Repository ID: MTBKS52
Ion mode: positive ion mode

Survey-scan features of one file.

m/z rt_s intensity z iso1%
141.964 501 4.6e1 - -
154.992 501 2.1e1 - -
112.023 502 4.1e1 - -
100.513 504 2.0e1 - -
112.019 506 3.6e1 - -
143.969 506 1.5e1 - -
186.956 508 5.0e1 - -
265.097 509 3.7e1 - -
182.956 511 1.7e1 - -
128.955 512 5.3e1 - -
145.936 512 1.9e1 - -
100.515 513 2.2e1 - -
169.974 514 1.5e1 - -
110.023 515 3.2e1 - -
186.961 515 4.4e1 - -
130.010 517 2.2e1 - -
497.280 517 1.5e1 - -
186.957 518 4.6e1 - -
141.962 518 4.3e1 - -
154.990 519 2.0e1 - -
265.097 520 4.5e1 - -
158.006 523 3.7e1 - -
130.013 523 1.7e1 - -
141.966 523 5.1e1 - -
139.990 524 2.4e1 - -
184.980 525 1.6e1 - -
159.965 525 1.6e1 - -
169.976 526 1.6e1 - -
112.021 527 4.6e1 - -
171.989 527 1.6e1 - -
115.972 528 2.2e1 - -
154.990 528 1.6e1 - -
111.527 528 1.9e1 - -
141.964 530 4.3e1 - -
130.009 531 1.7e1 - -
128.955 532 5.9e1 - -
154.988 532 2.1e1 - -
275.195 533 5.4e1 - -
110.025 533 2.5e1 - -
186.955 534 4.6e1 - -
102.018 534 1.6e1 - -
141.961 536 3.3e1 - -
275.191 536 2.8e1 - -
143.966 536 1.7e1 - -
111.991 538 1.8e1 - -
141.966 539 3.5e1 - -
139.988 539 1.8e1 - -
100.515 539 2.1e1 - -
186.958 541 4.4e1 - -
102.017 541 1.6e1 - -
154.989 543 2.1e1 - -
143.965 543 1.7e1 - -
130.010 543 1.6e1 - -
369.149 545 5.2e1 1 25
826.207 545 4.2e1 - -
489.074 545 2.7e1 - -
235.004 545 2.5e1 - -
119.053 545 2.2e1 - -
390.165 545 1.8e1 - -
111.521 545 1.8e1 - -
129.058 545 1.8e1 - -
323.029 545 1.7e1 - -
281.093 545 5.9e1 - -
487.076 545 4.8e1 - -
147.069 545 3.3e1 - -
440.065 545 2.0e1 - -
425.116 546 6.7e1 - -
369.154 547 5.2e1 - -
158.006 547 3.1e1 - -
159.965 547 1.5e1 - -
433.216 547 6.4e1 - -
288.279 548 4.7e1 - -
488.227 548 2.4e1 - -
141.963 548 4.3e1 - -
366.019 548 2.0e1 - -
466.201 549 5.9e1 - -
486.065 549 3.8e1 - -
128.955 550 4.7e1 - -
487.082 550 2.8e1 - -
106.079 550 1.5e1 - -
434.219 551 1.6e1 1 25
111.987 552 2.2e1 - -
130.008 552 1.8e1 - -
139.990 552 1.8e1 - -
159.967 553 1.9e1 - -
130.013 553 1.9e1 - -
115.971 554 1.8e1 - -
186.959 555 4.4e1 - -
112.964 555 1.8e1 - -
241.885 556 2.0e1 - -
110.021 557 2.4e1 - -
111.987 559 2.0e1 - -
139.994 561 2.6e1 - -
169.985 561 2.2e1 - -
288.280 562 1.5e1 - -
128.955 565 5.3e1 - -
186.954 565 4.1e1 - -
112.021 566 5.4e1 - -
130.971 566 5.0e1 - -
158.003 567 3.4e1 - -
316.275 568 2.5e1 - -
139.990 568 2.1e1 - -
130.014 568 1.8e1 - -
145.935 568 1.6e1 - -
100.514 568 2.4e1 - -
143.965 568 1.6e1 - -
184.984 569 1.5e1 - -
111.989 570 1.8e1 - -
111.525 570 1.7e1 - -
113.972 572 5.1e1 - -
130.010 573 1.7e1 - -
112.019 575 5.2e1 - -
158.006 576 3.6e1 - -
184.986 579 1.5e1 - -
158.000 580 2.7e1 - -
944.036 582 2.1e1 - -
1179.781 582 1.8e1 - -
115.971 582 1.7e1 - -
1180.311 584 2.0e1 - -
115.967 584 1.7e1 - -
944.446 584 1.6e1 - -
112.019 585 5.5e1 - -
943.653 585 3.7e1 - -
947.023 585 1.7e1 - -
1179.027 586 4.1e1 2 146
110.022 586 2.8e1 - -
100.512 586 2.2e1 - -
954.235 586 1.6e1 - -
1180.028 587 3.4e1 - -
1191.027 587 2.5e1 1 80
943.628 587 3.6e1 - -
954.026 587 1.9e1 - -
102.017 587 1.5e1 - -
186.956 588 3.8e1 - -
1179.785 588 3.8e1 - -
1191.793 588 2.9e1 - -
944.645 588 2.3e1 - -
1183.269 588 1.7e1 - -
111.984 588 2.1e1 - -
1178.788 589 1.8e1 - -
954.417 589 1.7e1 - -
1191.538 589 4.1e1 - -
111.523 589 2.1e1 - -
953.818 589 1.9e1 - -
1180.300 590 2.2e1 - -
947.813 590 2.2e1 - -
1183.536 590 2.1e1 - -
115.966 590 1.7e1 - -
953.224 591 3.7e1 - -
943.642 591 3.6e1 - -
944.433 591 2.4e1 - -
1191.790 591 2.1e1 - -
183.080 592 7.5e1 - -
1191.279 592 3.7e1 - -
158.004 592 3.1e1 - -
1191.519 592 3.3e1 - -
943.420 593 2.5e1 - -
154.989 593 3.0e1 - -
130.008 595 1.9e1 - -
111.526 595 1.6e1 - -
141.961 596 3.9e1 - -
182.976 597 1.9e1 - -
115.970 598 2.1e1 - -
130.013 599 1.7e1 - -
186.960 601 3.9e1 - -
111.990 601 2.2e1 - -
110.025 602 2.5e1 - -
241.878 602 1.8e1 - -
460.246 603 6.7e1 1 28
446.229 603 5.1e1 1 27
141.965 603 4.6e1 - -
130.970 604 4.2e1 - -
154.996 604 1.6e1 - -
460.240 605 7.0e1 - -
158.010 605 3.0e1 - -
184.982 605 1.7e1 - -
158.005 605 3.0e1 - -
111.521 605 1.6e1 - -
318.289 606 7.2e1 - -
186.959 607 4.2e1 - -
112.965 607 1.9e1 - -
115.972 608 2.5e1 - -
297.238 608 1.7e1 - -
338.231 609 3.3e1 - -
128.957 611 5.0e1 - -
100.514 611 2.4e1 - -
141.961 612 3.3e1 - -
1033.420 612 2.1e1 - -
186.958 613 3.9e1 - -
158.006 613 3.1e1 - -
338.229 614 3.2e1 - -
111.988 614 1.8e1 - -
346.278 614 7.3e1 - -
191.178 615 3.6e1 - -
297.239 615 2.8e1 - -
297.232 615 2.9e1 - -
139.992 615 2.3e1 - -
184.986 615 1.8e1 - -
261.216 617 7.5e1 - -
367.129 617 6.7e1 2 63
335.243 617 5.5e1 - -
571.200 617 2.5e1 - -
487.199 617 1.5e1 - -
705.279 617 3.1e1 2 57
366.622 617 1.9e1 - -
704.275 618 2.3e1 - -
515.288 618 2.8e1 1 47
569.208 618 2.0e1 - -
1033.471 618 1.6e1 - -
405.327 619 1.7e1 - -
368.131 620 3.7e1 - -
130.011 620 1.9e1 - -
700.310 621 8.0e1 1 48
182.968 621 2.0e1 - -
569.197 622 1.7e1 - -
135.119 622 2.9e1 - -
128.955 623 3.8e1 - -
143.962 623 2.3e1 - -
100.515 623 2.1e1 - -
111.523 623 2.0e1 - -
404.313 624 6.6e1 - -
130.971 624 2.8e1 - -
420.305 624 1.8e1 - -
335.242 624 6.5e1 - -
367.136 624 6.3e1 - -
140.996 624 2.0e1 - -
341.255 624 1.8e1 - -
186.957 626 3.8e1 - -
1032.444 626 1.5e1 - -
516.280 627 2.0e1 - -
141.961 628 5.0e1 - -
492.245 628 3.5e1 - -
100.511 628 1.7e1 - -
158.004 629 2.5e1 - -
184.981 629 2.2e1 - -
115.973 629 1.7e1 - -
130.013 629 1.6e1 - -
540.267 630 1.7e1 - -
100.514 631 3.5e1 - -
111.526 631 1.9e1 - -
480.273 632 2.4e1 - -
368.627 632 1.7e1 - -
369.119 633 1.5e1 - -
229.137 633 1.8e1 - -
115.968 633 1.8e1 - -
287.116 633 1.6e1 - -
111.989 633 1.6e1 - -
733.237 634 5.8e1 - -
293.205 634 5.5e1 - -
706.771 634 5.1e1 - -
262.219 634 4.4e1 - -
1370.651 634 3.8e1 1 68
1044.948 634 2.6e1 - -
674.266 634 2.0e1 - -
659.316 634 8.8e1 - -
677.324 634 7.8e1 - -
715.277 634 4.7e1 - -
593.204 634 3.4e1 - -
1042.937 634 2.8e1 2 204
728.238 634 2.7e1 - -
1406.520 634 2.7e1 - -
285.111 634 2.3e1 - -
708.354 635 8.1e1 - -
368.127 635 7.8e1 - -
1044.917 635 3.1e1 - -
1353.640 635 3.1e1 - -
722.384 635 3.0e1 - -
286.112 635 2.6e1 - -
702.289 635 7.7e1 - -
366.133 635 5.2e1 - -
595.252 635 4.3e1 - -
186.965 635 3.2e1 - -
577.236 635 3.0e1 - -
336.252 636 3.9e1 - -
569.199 636 3.4e1 - -
779.239 636 2.0e1 - -
1042.440 636 1.9e1 - -
368.623 636 2.4e1 - -
469.287 636 2.0e1 - -
569.207 637 3.4e1 - -
369.124 637 1.9e1 - -
673.259 638 5.0e1 - -
366.630 638 1.9e1 - -
468.281 638 4.7e1 - -
130.973 639 3.1e1 - -
734.255 639 2.1e1 - -
715.286 639 3.1e1 - -
1152.543 640 8.9e1 1 62
293.198 640 5.1e1 - -
275.191 640 3.8e1 - -
154.997 640 1.6e1 - -
286.120 640 1.9e1 - -
459.254 640 1.6e1 - -
143.970 640 1.5e1 - -
1216.560 641 4.3e1 - -
715.267 641 3.2e1 1 38
336.244 641 2.7e1 - -
453.216 641 1.8e1 - -
617.218 641 3.0e1 - -
574.202 642 1.9e1 - -
452.216 643 6.2e1 - -
545.245 643 1.8e1 - -
186.960 644 3.1e1 - -
546.236 644 1.5e1 - -
139.989 646 2.8e1 - -
617.194 647 2.5e1 - -
493.246 648 3.4e1 - -
111.991 648 1.7e1 - -
110.023 650 3.6e1 - -
140.996 650 1.5e1 - -
521.236 652 4.2e1 - -
113.969 652 4.5e1 - -
111.527 653 2.2e1 - -
111.986 653 1.6e1 - -
184.988 654 2.7e1 - -
115.971 655 2.1e1 - -
578.245 656 5.1e1 - -
184.984 657 3.0e1 - -
139.990 657 3.1e1 - -
351.134 658 3.1e1 - -
348.124 658 2.7e1 - -
595.252 658 6.1e1 - -
317.201 658 2.2e1 - -
349.126 658 1.8e1 - -
1016.459 659 2.7e1 - -
130.015 660 1.8e1 - -
115.970 661 2.8e1 - -
351.131 662 3.5e1 - -
596.235 662 1.5e1 - -
279.219 662 2.5e1 - -
430.868 663 2.0e1 - -
428.872 664 1.6e1 - -
186.965 665 2.7e1 - -
661.320 665 1.5e1 - -
469.199 665 3.8e1 - -
487.216 666 7.7e1 - -
558.143 666 4.1e1 - -
158.004 666 3.2e1 - -
527.204 666 8.7e1 - -
158.963 667 6.6e1 - -
494.289 667 5.2e1 - -
141.964 667 3.7e1 - -
1009.431 668 1.9e1 - -
701.329 669 2.4e1 - -
115.970 669 1.9e1 - -
506.233 669 3.4e1 - -
487.220 670 7.2e1 1 37
561.147 670 2.5e1 - -
143.963 670 1.9e1 - -
291.185 671 6.6e1 - -
494.299 671 4.2e1 1 35
139.992 671 3.6e1 - -
500.247 672 2.7e1 - -
110.023 672 3.1e1 - -
182.973 672 2.0e1 - -
337.260 673 6.7e1 1 21
561.236 675 6.2e1 - -
141.965 675 3.7e1 - -
186.953 675 2.9e1 - -
240.098 675 2.4e1 - -
542.287 675 7.8e1 - -
601.229 675 5.8e1 - -
480.275 675 4.5e1 - -
337.152 675 1.8e1 - -
452.214 676 7.0e1 - -
495.160 676 1.6e1 - -
635.164 676 7.9e1 - -
632.160 676 5.2e1 - -
1014.708 676 2.9e1 - -
1352.305 676 2.9e1 - -
287.622 676 2.2e1 - -
1018.720 676 1.5e1 - -
633.164 677 7.1e1 - -
337.262 677 5.8e1 - -
596.273 677 5.5e1 - -
111.523 677 2.5e1 - -
1353.266 677 2.2e1 - -
1018.454 677 2.1e1 - -
100.514 677 2.9e1 - -
1018.971 677 2.4e1 - -
638.169 677 1.6e1 - -
1358.299 677 1.5e1 - -
636.160 678 3.0e1 - -
128.953 678 2.3e1 - -
634.159 679 2.7e1 - -
288.625 679 2.3e1 - -
635.156 679 6.3e1 - -
184.982 680 2.5e1 - -
111.524 680 2.3e1 - -
115.973 680 1.9e1 - -
544.242 680 2.2e1 - -
580.244 681 7.8e1 - -
261.214 681 6.8e1 - -
113.020 681 1.6e1 - -
354.260 681 6.2e1 - -
263.227 682 4.4e1 - -
275.189 682 2.1e1 - -
139.990 682 3.0e1 - -
569.189 682 2.0e1 - -
732.254 682 1.7e1 - -
